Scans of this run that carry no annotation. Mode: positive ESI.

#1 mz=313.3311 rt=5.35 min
149.105 / 26
213.039 / 21
243.207 / 18
253.158 / 20
253.988 / 20
268.263 / 100
269.261 / 22
279.232 / 19
295.137 / 20
311.134 / 20

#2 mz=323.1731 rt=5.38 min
129.058 / 30
133.063 / 50
139.052 / 32
161.137 / 31
167.793 / 30
179.133 / 33
196.083 / 33
219.757 / 31
281.122 / 31
321.203 / 100

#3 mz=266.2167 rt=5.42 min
168.076 / 98
169.048 / 82
193.002 / 91
203.024 / 100
215.819 / 82
222.180 / 77
224.950 / 65
232.229 / 81
232.736 / 91
237.140 / 65

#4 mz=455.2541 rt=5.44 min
246.892 / 71
253.069 / 87
371.685 / 82
410.192 / 73
412.178 / 100
413.221 / 82
421.265 / 77
425.085 / 76
439.363 / 77
453.157 / 74

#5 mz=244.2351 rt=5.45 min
107.939 / 59
107.964 / 56
124.956 / 49
166.062 / 41
174.071 / 44
199.119 / 44
200.151 / 56
205.023 / 55
227.194 / 42
242.284 / 100

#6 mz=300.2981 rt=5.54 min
100.920 / 14
175.147 / 14
175.819 / 14
235.083 / 15
252.263 / 58
254.267 / 14
264.258 / 19
264.275 / 23
282.278 / 100
283.281 / 49

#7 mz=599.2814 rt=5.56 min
188.099 / 60
205.123 / 49
227.132 / 51
250.193 / 59
293.178 / 52
311.122 / 100
338.289 / 55
387.235 / 55
457.153 / 55
597.348 / 52

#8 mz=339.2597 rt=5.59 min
136.918 / 23
165.133 / 34
207.129 / 24
291.184 / 29
299.162 / 54
301.334 / 25
303.268 / 33
317.178 / 23
337.105 / 100
337.227 / 47

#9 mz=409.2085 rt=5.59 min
93.072 / 74
97.104 / 70
223.134 / 75
233.161 / 81
258.941 / 72
278.253 / 75
306.106 / 100
317.158 / 83
377.193 / 72
407.268 / 79

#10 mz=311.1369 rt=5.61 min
135.047 / 90
146.071 / 85
179.104 / 92
181.150 / 92
194.124 / 96
195.135 / 96
203.098 / 96
211.054 / 100
230.093 / 87
309.206 / 87

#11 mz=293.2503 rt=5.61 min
139.017 / 15
140.108 / 15
142.148 / 21
160.133 / 100
161.142 / 14
162.139 / 19
191.182 / 15
238.144 / 14
245.113 / 14
278.217 / 15

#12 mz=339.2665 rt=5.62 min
130.932 / 36
173.020 / 35
204.146 / 39
257.116 / 41
299.167 / 38
299.206 / 44
321.204 / 44
322.268 / 35
337.105 / 100
337.235 / 37

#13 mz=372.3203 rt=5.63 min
125.105 / 25
227.123 / 21
254.106 / 21
255.229 / 100
256.232 / 22
258.269 / 20
315.251 / 21
332.222 / 22
335.185 / 21
338.670 / 22

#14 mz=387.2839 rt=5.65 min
98.103 / 43
113.130 / 46
143.109 / 44
192.116 / 47
253.047 / 44
299.144 / 44
335.200 / 44
341.158 / 49
349.048 / 49
371.243 / 100

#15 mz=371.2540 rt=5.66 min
155.067 / 54
213.228 / 62
255.233 / 100
270.163 / 62
309.164 / 49
310.313 / 58
312.195 / 49
351.211 / 48
356.306 / 55
369.254 / 52

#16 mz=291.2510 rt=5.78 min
93.068 / 41
135.119 / 46
141.101 / 35
160.133 / 100
161.134 / 51
205.197 / 28
231.207 / 51
232.212 / 38
248.235 / 41
275.217 / 35

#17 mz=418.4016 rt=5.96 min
113.953 / 64
117.035 / 74
246.290 / 62
258.141 / 64
295.315 / 63
312.329 / 91
313.327 / 100
356.361 / 59
393.230 / 67
406.112 / 71

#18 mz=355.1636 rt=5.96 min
81.094 / 38
142.938 / 61
161.132 / 41
181.112 / 40
296.296 / 100
298.301 / 50
313.183 / 63
321.322 / 35
329.717 / 47
338.337 / 51

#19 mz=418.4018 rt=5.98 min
132.099 / 44
149.013 / 43
187.908 / 40
227.189 / 40
312.322 / 100
342.159 / 41
356.352 / 72
357.349 / 41
358.361 / 44
416.294 / 64

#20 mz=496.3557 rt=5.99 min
125.003 / 64
177.149 / 92
184.074 / 100
353.206 / 62
377.274 / 64
383.157 / 67
457.745 / 65
464.995 / 64
476.341 / 71
494.359 / 63

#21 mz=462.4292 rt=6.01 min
133.077 / 77
177.113 / 100
196.899 / 71
287.188 / 77
298.171 / 82
312.325 / 84
406.166 / 71
412.203 / 77
416.189 / 78
459.259 / 82

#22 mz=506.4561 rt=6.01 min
141.163 / 52
149.137 / 68
155.017 / 58
161.094 / 54
167.033 / 58
172.066 / 62
404.910 / 54
419.724 / 53
503.272 / 74
504.275 / 100

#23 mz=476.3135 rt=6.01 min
305.170 / 58
351.129 / 75
369.144 / 82
370.314 / 63
373.722 / 59
388.179 / 65
392.157 / 70
428.171 / 64
473.819 / 76
474.319 / 100

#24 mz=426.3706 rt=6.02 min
95.087 / 25
115.039 / 25
149.093 / 25
227.195 / 25
232.129 / 27
306.685 / 25
307.268 / 63
322.310 / 100
399.263 / 29
424.335 / 35

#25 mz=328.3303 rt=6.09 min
103.074 / 10
173.151 / 9
252.253 / 10
268.259 / 12
280.292 / 17
280.313 / 13
292.304 / 11
310.308 / 100
310.351 / 15
311.311 / 11

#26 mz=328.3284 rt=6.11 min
109.102 / 28
116.068 / 26
239.234 / 21
290.102 / 22
310.309 / 100
310.345 / 21
311.316 / 42
313.167 / 26
326.320 / 21
328.327 / 21

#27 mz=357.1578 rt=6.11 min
153.021 / 44
167.028 / 46
296.299 / 75
298.301 / 58
299.165 / 48
307.277 / 47
314.183 / 61
333.184 / 45
349.207 / 46
355.366 / 100

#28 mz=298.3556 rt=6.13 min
117.093 / 100
125.092 / 80
155.885 / 93
186.220 / 76
209.150 / 71
226.179 / 93
257.116 / 67
257.256 / 69
259.115 / 75
279.227 / 80

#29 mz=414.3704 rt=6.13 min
121.096 / 60
221.149 / 58
283.259 / 52
295.254 / 100
296.287 / 73
303.677 / 54
324.326 / 46
353.011 / 51
412.253 / 87
412.353 / 79

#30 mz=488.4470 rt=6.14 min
131.078 / 82
200.988 / 81
257.167 / 74
277.156 / 71
306.127 / 78
371.153 / 69
379.240 / 100
415.146 / 78
481.742 / 69
486.836 / 75

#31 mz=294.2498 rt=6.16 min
84.988 / 18
135.008 / 19
143.123 / 24
160.133 / 100
161.138 / 32
179.146 / 41
256.061 / 21
257.164 / 22
275.227 / 20
277.215 / 19

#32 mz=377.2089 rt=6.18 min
227.135 / 5
239.238 / 6
251.186 / 6
297.240 / 100
298.247 / 20
307.225 / 5
317.204 / 7
337.195 / 5
345.716 / 6
375.251 / 13

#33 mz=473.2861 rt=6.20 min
132.110 / 44
133.076 / 48
183.175 / 60
221.133 / 64
227.200 / 100
312.310 / 46
393.163 / 86
412.174 / 45
440.792 / 42
471.312 / 66

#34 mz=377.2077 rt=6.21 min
123.117 / 6
209.015 / 7
286.277 / 9
287.316 / 6
297.238 / 100
298.245 / 26
308.985 / 8
318.219 / 6
325.043 / 7
334.155 / 8

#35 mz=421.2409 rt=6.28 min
86.046 / 4
149.171 / 4
203.039 / 4
341.265 / 100
342.269 / 15
342.313 / 5
394.197 / 5

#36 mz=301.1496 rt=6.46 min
90.973 / 100
101.076 / 68
139.108 / 75
161.987 / 64
193.196 / 80
212.232 / 69
253.252 / 66
279.047 / 78
283.167 / 76
299.143 / 66

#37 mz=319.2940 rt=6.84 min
133.086 / 69
151.094 / 100
206.101 / 74
233.066 / 69
257.239 / 62
272.256 / 70
289.153 / 45
292.887 / 45
299.253 / 41
319.291 / 58

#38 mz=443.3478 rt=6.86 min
133.079 / 43
166.087 / 53
188.100 / 100
229.194 / 43
232.121 / 49
279.196 / 46
289.170 / 47
309.275 / 52
441.312 / 72
441.350 / 54

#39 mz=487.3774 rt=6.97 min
99.073 / 65
133.083 / 62
166.088 / 60
173.087 / 67
255.230 / 100
307.713 / 62
425.213 / 93
425.340 / 67
426.223 / 62
485.777 / 76

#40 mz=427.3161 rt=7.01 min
188.093 / 65
197.930 / 69
199.060 / 54
230.216 / 55
233.064 / 54
261.145 / 58
275.987 / 58
311.292 / 100
324.329 / 55
425.213 / 98

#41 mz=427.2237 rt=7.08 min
122.006 / 52
151.104 / 50
221.140 / 44
268.142 / 46
275.884 / 45
311.299 / 100
329.182 / 41
385.169 / 43
425.289 / 63
425.368 / 46

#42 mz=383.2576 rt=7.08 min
107.069 / 100
134.999 / 40
187.023 / 40
258.003 / 60
295.188 / 39
297.284 / 35
303.294 / 36
310.277 / 42
317.218 / 36
381.377 / 69

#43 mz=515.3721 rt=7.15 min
162.106 / 91
166.087 / 76
219.212 / 67
245.141 / 67
283.260 / 81
407.335 / 73
460.452 / 81
499.812 / 71
513.285 / 100
513.349 / 90

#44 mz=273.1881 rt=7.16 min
141.085 / 10
145.024 / 56
225.207 / 31
229.221 / 46
230.220 / 100
242.137 / 55
271.036 / 18

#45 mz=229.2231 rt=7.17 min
95.046 / 100
95.083 / 91
101.060 / 76
104.079 / 76
107.085 / 93
125.092 / 93
131.112 / 89
159.139 / 85
209.181 / 73
227.123 / 73

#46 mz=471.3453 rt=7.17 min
143.082 / 79
168.216 / 86
211.100 / 74
275.273 / 71
321.693 / 71
329.326 / 74
406.782 / 83
440.232 / 74
468.278 / 100
469.440 / 79

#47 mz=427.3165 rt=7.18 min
121.883 / 10
151.093 / 34
277.103 / 10
298.920 / 10
311.299 / 9
345.157 / 10
347.315 / 100
348.320 / 28
349.320 / 12
384.466 / 9

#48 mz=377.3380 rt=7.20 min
127.152 / 53
151.102 / 40
177.114 / 68
195.122 / 98
196.131 / 100
255.108 / 36
267.060 / 41
329.767 / 37
330.088 / 38
349.154 / 36

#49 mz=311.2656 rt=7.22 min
76.082 / 76
123.114 / 71
133.102 / 86
146.901 / 74
161.101 / 100
178.050 / 73
201.202 / 68
226.819 / 67
229.009 / 71
240.918 / 67

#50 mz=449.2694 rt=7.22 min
134.086 / 18
193.148 / 15
250.762 / 16
255.251 / 17
285.001 / 14
353.084 / 15
369.296 / 100
370.296 / 32
419.253 / 17
447.271 / 22

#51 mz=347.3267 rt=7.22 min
100.991 / 50
133.087 / 100
151.096 / 96
268.264 / 48
327.151 / 52
333.288 / 30
345.093 / 72
345.245 / 71

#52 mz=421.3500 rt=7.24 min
127.152 / 91
215.105 / 87
281.234 / 98
327.284 / 94
355.282 / 85
393.354 / 91
401.336 / 100
409.144 / 98
412.217 / 96
419.271 / 98

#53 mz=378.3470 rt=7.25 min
115.049 / 78
186.211 / 79
195.125 / 79
274.217 / 71
295.235 / 69
317.206 / 67
344.184 / 100
354.023 / 88
361.136 / 71
367.266 / 67

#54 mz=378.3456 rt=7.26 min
92.858 / 79
129.038 / 80
149.120 / 79
195.101 / 79
195.129 / 96
210.941 / 70
227.125 / 80
237.082 / 70
356.263 / 100
360.184 / 82

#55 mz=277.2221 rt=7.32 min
208.896 / 52
259.107 / 59
275.107 / 100

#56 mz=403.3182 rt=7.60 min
109.002 / 8
125.052 / 8
150.032 / 8
169.107 / 10
171.136 / 100
250.082 / 9
283.271 / 9
384.314 / 9
398.050 / 9
401.683 / 11

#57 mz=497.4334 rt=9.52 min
186.921 / 67
226.950 / 100
363.174 / 68
467.379 / 65
480.474 / 79
490.789 / 83
494.849 / 69
495.238 / 59
495.292 / 61
495.545 / 78

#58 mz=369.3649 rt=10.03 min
121.101 / 83
135.002 / 82
202.182 / 94
216.189 / 91
219.205 / 89
233.245 / 85
245.068 / 100
259.242 / 100
347.058 / 78
353.824 / 100

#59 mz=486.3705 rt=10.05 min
216.918 / 56
317.081 / 55
319.727 / 64
336.247 / 70
352.904 / 62
419.158 / 100
421.239 / 56
430.930 / 71
475.374 / 75
484.297 / 73

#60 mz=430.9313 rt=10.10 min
107.080 / 28
158.958 / 36
207.056 / 32
226.950 / 100
227.947 / 34
245.056 / 26
252.872 / 26
362.104 / 26
362.358 / 31
372.294 / 28

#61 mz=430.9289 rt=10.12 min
111.008 / 24
126.026 / 22
158.964 / 60
190.945 / 28
226.952 / 100
227.955 / 26
362.919 / 22
364.943 / 23
429.321 / 46
429.354 / 24

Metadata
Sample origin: Homo sapiens
Mass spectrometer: maXis
Method: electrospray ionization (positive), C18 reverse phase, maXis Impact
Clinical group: healthy
Material: skin swab
Extract: ethanol-water (1:1)
Data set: 3D molecular analysis of skin surface -man -Woman. MS/MS Data
